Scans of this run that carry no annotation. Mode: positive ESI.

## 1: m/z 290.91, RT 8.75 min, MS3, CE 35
255.267,2
281.804,100

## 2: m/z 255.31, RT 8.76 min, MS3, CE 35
129.044,2
147.149,2
226.141,6
246.316,100

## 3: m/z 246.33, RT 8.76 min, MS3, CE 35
99.113,8
129.068,100
129.964,16
219.067,8
223.498,13
226.178,72
227.174,16
231.118,56
237.352,20
238.097,10

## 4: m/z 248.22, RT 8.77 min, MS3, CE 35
109.904,46
130.013,93
160.649,84
195.856,28
205.509,49
211.287,66
221.056,27
233.002,60
238.860,100
242.788,96

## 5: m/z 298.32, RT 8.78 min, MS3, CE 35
109.989,17
137.823,18
230.129,44
231.124,69
232.337,9
289.428,100
290.277,16

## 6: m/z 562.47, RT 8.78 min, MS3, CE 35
231.111,19
248.264,27
266.257,96
279.117,18
284.314,37
394.381,30
416.338,100
434.416,23
544.451,30
545.421,16

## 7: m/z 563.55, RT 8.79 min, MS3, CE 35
232.071,15
266.466,55
267.307,100
280.351,12
285.142,13
394.358,20
417.354,42
435.513,16
545.202,30
546.236,16

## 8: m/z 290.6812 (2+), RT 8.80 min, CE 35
281.781,100
416.241,3

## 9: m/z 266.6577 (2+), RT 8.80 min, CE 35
240.274,2
258.218,100
369.236,2
386.252,3
387.287,3
404.319,4

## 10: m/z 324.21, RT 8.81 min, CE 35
212.120,3
266.807,4
268.242,100
315.314,47

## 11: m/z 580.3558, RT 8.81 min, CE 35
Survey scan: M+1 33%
266.225,25
284.238,27
297.180,8
394.321,10
412.393,18
416.307,21
434.288,9
452.323,8
562.451,100
563.407,22

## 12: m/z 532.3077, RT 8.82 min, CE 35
239.233,13
240.269,14
276.267,13
368.218,30
386.259,57
387.259,40
404.310,69
497.570,18
500.481,12
514.483,100

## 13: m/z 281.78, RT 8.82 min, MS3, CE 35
129.054,18
169.054,7
189.078,5
197.632,4
231.143,5
246.317,100
266.325,8
272.730,6

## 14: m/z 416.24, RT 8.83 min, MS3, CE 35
231.176,100
231.801,3
248.206,7
398.053,11

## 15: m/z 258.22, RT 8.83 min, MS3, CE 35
83.909,19
129.212,16
130.064,17
147.065,26
231.459,20
232.149,11
240.161,100
241.159,8
249.548,57
250.330,12

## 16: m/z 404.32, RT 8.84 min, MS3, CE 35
129.223,6
240.121,6
257.105,17
258.033,38
259.193,29
272.734,11
275.974,13
386.306,100
387.338,80

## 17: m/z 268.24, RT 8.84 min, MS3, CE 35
212.159,100
252.159,8

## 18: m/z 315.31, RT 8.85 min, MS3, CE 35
258.337,6
283.873,3
292.791,2
297.638,12
298.315,10
306.712,100
307.529,3

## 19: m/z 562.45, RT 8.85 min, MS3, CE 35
231.031,22
248.247,24
266.216,93
279.360,9
284.245,36
394.374,44
398.057,10
416.395,100
434.460,22
544.382,25

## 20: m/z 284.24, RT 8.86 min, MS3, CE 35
129.121,12
130.160,3
248.314,11
266.217,100

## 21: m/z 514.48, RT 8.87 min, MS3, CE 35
239.296,15
240.150,30
257.300,11
258.207,16
368.258,100
369.252,12
385.697,16
386.451,76
496.422,12
497.387,21

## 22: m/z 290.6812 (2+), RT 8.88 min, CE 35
246.240,2
281.782,100
416.307,3
452.306,2

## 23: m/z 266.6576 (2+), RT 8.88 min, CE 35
258.229,100
369.223,2
386.232,3
387.263,3
404.274,3

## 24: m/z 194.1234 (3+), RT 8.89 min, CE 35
147.058,5
173.059,2
188.389,10
217.685,9
226.450,7
246.337,62
247.410,3
255.276,100
345.335,2
363.312,2

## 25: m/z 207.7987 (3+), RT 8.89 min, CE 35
132.880,25
151.103,61
166.944,28
180.578,29
189.878,59
198.607,100
201.440,26
266.170,29
284.093,31
285.149,64

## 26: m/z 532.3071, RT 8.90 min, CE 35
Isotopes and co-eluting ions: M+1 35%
240.244,9
258.190,11
276.093,7
368.343,19
386.373,49
387.363,34
404.348,65
497.416,10
514.428,100
515.427,11

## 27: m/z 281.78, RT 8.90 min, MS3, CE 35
129.092,20
169.057,7
189.145,6
197.664,4
231.201,11
246.152,100
246.760,15
264.257,5
266.153,13
272.849,14

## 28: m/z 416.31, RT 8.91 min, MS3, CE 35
231.186,100
398.556,11

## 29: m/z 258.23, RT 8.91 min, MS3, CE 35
83.954,25
128.989,19
130.068,26
146.976,34
212.171,4
226.145,3
231.587,19
240.196,100
241.236,5
249.545,71

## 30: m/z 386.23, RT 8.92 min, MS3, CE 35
129.222,4
140.242,7
212.020,7
240.267,18
258.060,15
289.522,5
341.263,5
351.561,5
368.269,100
369.328,6

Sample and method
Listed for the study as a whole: food metagenome, blank sample
Instrument: LTQ-FT (Thermo Fisher Scientific)
This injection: organism: food metagenome; food: Cheeses (processed)
Data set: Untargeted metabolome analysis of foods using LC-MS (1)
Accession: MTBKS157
